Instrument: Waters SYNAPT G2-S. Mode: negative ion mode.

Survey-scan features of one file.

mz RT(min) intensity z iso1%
371.171 7.17 6.9e3 - -
343.176 7.17 3.3e3 - -
238.078 7.17 2.7e3 2 33
448.306 7.23 1.8e4 - -
301.166 7.23 1.6e4 - -
253.145 7.23 5.6e3 1 15
607.349 7.23 5.4e3 - -
245.068 7.23 2.2e3 2 27
235.926 7.23 1.7e3 - -
275.127 7.23 1.5e3 - -
299.186 7.23 1.5e3 - -
101.941 7.23 1.4e3 - -
446.290 7.31 4.1e4 - -
489.270 7.31 2.1e4 1 28
419.228 7.31 6.8e3 - -
511.254 7.31 5.2e3 - -
515.283 7.31 2.3e3 - -
245.067 7.31 2.2e3 2 27
333.192 7.31 2.2e3 - -
393.191 7.31 2.1e3 - -
443.227 7.31 2.1e3 1 25
243.161 7.31 1.5e3 - -
353.234 7.31 1.3e3 - -
567.317 7.36 4.0e3 - -
431.229 7.36 3.4e3 - -
293.179 7.36 3.3e3 1 19
145.931 7.36 3.2e3 - -
467.260 7.36 2.4e3 - -
315.181 7.36 2.4e3 - -
499.291 7.36 1.6e3 - -
493.280 7.44 9.9e3 - -
224.062 7.44 5.6e3 2 25
471.258 7.44 3.5e3 - -
347.171 7.44 2.3e3 - -
445.243 7.44 2.1e3 1 24
512.268 7.50 5.0e4 1 28
477.259 7.50 9.8e3 - -
441.212 7.50 4.9e3 1 25
227.129 7.50 3.9e3 - -
301.202 7.50 2.4e3 - -
535.252 7.50 2.2e3 - -
325.183 7.58 1.9e4 1 18
395.206 7.58 7.8e3 1 22
255.160 7.64 2.5e3 1 13
481.279 7.64 2.3e3 - -
257.175 7.77 3.0e3 - -
397.221 7.91 3.5e3 1 23
288.619 7.97 3.7e3 2 40
117.929 8.05 1.5e3 - -
285.116 8.10 1.9e3 - -
447.237 8.16 1.0e4 - -
251.132 8.30 1.7e3 - -
343.248 8.30 1.6e3 - -
116.929 8.43 1.0e4 - -
337.206 8.71 2.8e3 1 21
307.195 8.71 2.3e3 1 19
339.200 8.76 2.0e4 1 23
371.244 8.76 2.7e3 1 24
315.255 8.76 1.8e3 - -
297.244 8.76 1.4e3 - -
307.159 8.76 1.3e3 - -
265.148 8.90 1.5e5 1 12
333.135 8.90 3.9e3 - -
297.153 9.04 3.6e4 1 17
299.259 9.04 2.9e3 - -
427.176 9.57 1.6e3 - -
381.230 9.85 1.4e3 1 20
134.895 9.93 1.7e3 - -
668.765 9.93 1.3e3 - -
100.934 9.98 4.4e3 - -
355.157 10.12 1.1e5 1 26
321.173 10.18 2.4e3 1 16
144.923 10.46 5.6e3 1 16
114.949 10.52 1.3e3 - -
383.188 10.73 5.2e4 1 30
409.310 10.73 5.3e3 1 37
309.173 11.26 6.3e3 1 21
279.163 11.26 1.4e3 1 19
311.168 11.46 3.2e4 1 18
128.928 11.46 2.6e3 - -
379.155 11.46 1.8e3 1 22
684.737 11.82 1.8e3 - -
296.881 11.93 1.4e3 - -
532.789 12.29 1.7e3 - -
432.855 12.48 3.3e3 - -
668.764 12.48 2.7e3 - -
616.750 12.48 1.3e3 - -
280.908 12.68 4.2e3 - -
600.776 12.68 2.5e3 - -
836.686 12.68 2.3e3 - -
768.698 12.68 1.9e3 - -
364.868 12.76 3.0e3 1 12
196.947 12.76 2.8e3 - -
128.959 12.82 2.5e3 - -
516.816 12.88 3.0e3 - -
353.199 12.96 3.8e3 1 18
348.895 13.09 5.2e3 - -
448.829 13.09 1.8e3 - -
264.934 13.15 7.4e3 1 7
500.843 13.15 4.2e3 1 11
